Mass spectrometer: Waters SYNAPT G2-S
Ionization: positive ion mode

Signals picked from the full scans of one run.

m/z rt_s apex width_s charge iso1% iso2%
401.114 732 4.1e2 11 - - -
307.057 732 2.8e2 12 - - -
388.122 732 2.7e2 7 - - -
306.302 733 5.5e2 14 - - -
283.084 733 4.5e2 56 - - -
444.170 733 3.7e2 16 - - -
429.084 733 3.6e2 13 - - -
545.166 734 4.0e2 29 - - -
277.114 734 3.4e2 31 - - -
643.259 734 3.2e2 10 - - -
404.203 734 2.7e2 7 - - -
474.130 735 5.2e2 21 - - -
305.062 735 4.2e2 20 - - -
692.590 735 3.6e2 39 - - -
570.450 735 3.1e2 11 - - -
455.158 735 2.9e2 16 - - -
739.617 735 2.9e2 12 - - -
296.291 736 5.0e2 39 - - -
432.175 736 4.4e2 28 - - -
674.305 736 4.3e2 19 - - -
147.008 736 3.1e2 26 - - -
761.391 736 3.1e2 5 - - -
152.068 737 4.8e2 18 - - -
269.300 737 4.8e2 32 - - -
615.197 737 4.2e2 26 - - -
228.103 737 3.2e2 17 - - -
285.331 738 4.8e2 46 - - -
318.093 738 4.4e2 74 - - -
559.233 739 3.2e2 18 - - -
348.082 740 5.2e2 56 - - -
311.131 740 4.9e2 8 - - -
272.092 740 4.5e2 31 - - -
172.040 740 3.9e2 44 - - -
615.205 740 3.7e2 7 - - -
365.103 740 3.7e2 15 - - -
475.127 740 3.6e2 7 - - -
329.096 740 3.1e2 8 - - -
763.206 740 3.0e2 21 - - -
407.330 740 2.9e2 17 - - -
413.260 741 4.9e2 34 - - -
417.159 741 3.4e2 21 - - -
401.212 741 3.1e2 41 - - -
310.197 741 2.8e2 11 - - -
272.090 742 4.8e2 15 - - -
695.619 742 4.4e2 72 - - -
247.037 742 3.5e2 15 - - -
236.146 742 3.5e2 41 - - -
670.819 742 3.1e2 39 - - -
546.392 742 2.8e2 14 - - -
258.273 742 2.8e2 11 - - -
401.122 744 4.0e2 12 - - -
166.084 744 3.4e2 11 - - -
265.022 745 5.7e2 10 - - -
333.109 745 3.4e2 13 - - -
195.118 745 3.3e2 7 - - -
309.143 746 5.0e2 69 - - -
237.069 746 4.0e2 10 - - -
488.197 746 3.8e2 23 - - -
345.103 746 3.7e2 9 - - -
225.094 746 3.5e2 13 - - -
472.160 746 3.5e2 10 - - -
388.120 746 3.0e2 40 - - -
384.103 746 3.0e2 43 - - -
682.571 746 2.9e2 19 - - -
329.100 747 4.3e2 37 - - -
285.083 747 3.4e2 8 - - -
361.081 747 3.2e2 23 - - -
772.343 747 3.0e2 32 - - -
227.180 747 2.8e2 8 - - -
388.390 748 4.7e2 4 - - -
777.367 748 4.4e2 8 - - -
429.312 748 3.0e2 21 - - -
260.089 749 4.1e2 28 - - -
416.128 749 3.4e2 39 - - -
334.066 749 3.0e2 27 - - -
423.157 749 2.9e2 6 - - -
305.110 750 3.3e2 17 - - -
268.100 751 4.4e2 16 - - -
147.008 751 4.0e2 7 - - -
225.090 751 2.8e2 5 - - -
474.180 752 4.3e2 33 - - -
643.263 752 4.2e2 12 - - -
226.141 752 3.3e2 8 - - -
778.643 752 3.2e2 18 - - -
644.482 752 3.2e2 22 - - -
372.105 752 3.2e2 14 - - -
338.158 753 4.2e2 16 - - -
741.300 753 3.6e2 11 - - -
280.114 754 3.6e2 12 - - -
401.114 754 3.1e2 13 - - -
448.123 754 2.8e2 15 - - -
277.066 755 4.7e2 11 - - -
225.094 755 3.3e2 7 - - -
208.094 755 3.2e2 16 - - -
313.155 755 2.8e2 15 - - -
471.132 755 2.8e2 10 - - -
361.067 756 5.3e2 30 - - -
556.433 756 5.3e2 51 - - -
349.131 756 4.6e2 9 - - -
416.108 756 4.5e2 15 - - -
305.059 756 3.5e2 6 - - -
670.820 756 2.9e2 12 - - -
320.290 756 2.8e2 10 - - -
613.168 756 2.7e2 9 - - -
104.069 757 5.1e2 35 - - -
404.096 757 4.4e2 9 - - -
295.170 757 3.4e2 5 - - -
681.573 757 3.4e2 10 - - -
332.052 757 3.3e2 9 - - -
580.288 757 3.3e2 67 - - -
332.056 758 5.8e2 37 - - -
324.181 758 4.7e2 10 - - -
309.038 758 4.2e2 35 - - -
490.155 758 3.6e2 23 - - -
764.636 760 5.2e2 10 - - -
572.228 760 4.2e2 35 - - -
311.129 760 4.1e2 7 - - -
739.617 760 3.2e2 26 - - -
345.088 760 3.2e2 7 - - -
227.181 760 3.1e2 11 - - -
237.070 760 2.7e2 7 - - -
812.891 761 3.7e2 15 - - -
186.071 761 3.7e2 34 - - -
630.269 761 3.3e2 22 - - -
415.032 761 3.3e2 11 - - -
230.135 761 3.1e2 8 - - -
537.157 761 3.0e2 34 - - -
378.187 761 3.0e2 14 - - -
273.074 761 2.9e2 18 - - -
402.403 761 2.8e2 8 - - -
302.041 762 4.1e2 44 - - -
347.069 762 3.8e2 27 - - -
603.270 762 3.3e2 26 - - -
389.391 762 2.7e2 12 - - -
448.128 763 5.5e2 30 - - -
263.096 763 4.2e2 14 - - -
328.353 763 4.2e2 17 - - -
206.079 763 3.1e2 12 - - -
307.039 763 2.8e2 10 - - -
166.083 763 2.8e2 60 - - -
268.260 764 4.1e2 38 - - -
378.092 764 2.8e2 14 - - -
337.138 765 5.9e2 27 - - -
317.080 765 3.9e2 26 - - -
247.037 765 3.4e2 17 - - -
723.649 765 2.9e2 7 - - -
199.105 765 2.8e2 37 - - -
247.058 766 3.8e2 14 - - -
319.126 766 3.6e2 35 - - -
365.130 766 3.6e2 6 - - -
435.173 766 3.3e2 9 - - -
614.474 766 3.1e2 26 - - -
299.105 767 4.6e2 21 - - -
304.079 767 4.3e2 22 - - -
305.060 767 3.4e2 13 - - -
701.307 767 3.2e2 34 - - -
341.013 767 3.0e2 33 - - -
765.634 768 5.8e2 5 - - -
303.083 768 4.5e2 55 - - -
458.157 768 4.1e2 20 - - -
311.127 768 3.5e2 7 - - -
432.101 768 2.9e2 15 - - -
651.557 769 5.4e2 32 - - -
351.109 769 5.3e2 17 - - -
333.054 769 4.4e2 19 - - -
415.075 769 3.9e2 61 - - -
423.158 769 3.6e2 6 - - -
374.336 769 3.5e2 16 - - -
471.114 769 3.5e2 63 - - -
182.984 769 2.9e2 13 - - -
224.085 770 5.8e2 5 - - -
185.078 770 5.4e2 16 - - -
194.115 770 5.0e2 25 - - -
345.105 770 3.6e2 11 - - -
706.322 770 3.5e2 27 - - -
422.191 770 3.2e2 10 - - -
417.163 771 4.2e2 23 - - -
570.447 771 3.7e2 33 - - -
361.085 771 3.2e2 16 - - -
365.105 771 3.1e2 21 - - -
772.344 771 3.0e2 21 - - -
363.306 771 2.9e2 19 - - -
376.352 772 4.4e2 48 - - -
208.095 772 4.0e2 41 - - -
479.209 772 2.9e2 20 - - -
387.093 773 5.8e2 29 - - -
316.084 773 5.4e2 11 - - -
311.165 773 3.2e2 40 - - -
490.152 773 2.9e2 13 - - -
741.297 773 2.9e2 9 - - -
163.073 774 2.8e2 36 - - -
691.592 776 5.4e2 18 - - -
666.580 776 4.9e2 7 - - -
336.150 776 4.6e2 10 - - -
269.299 776 3.9e2 58 - - -
306.049 776 3.1e2 8 - - -
364.138 777 3.8e2 21 - - -
280.115 777 3.6e2 11 - - -
546.389 777 3.0e2 11 - - -
158.949 778 5.1e2 12 - - -
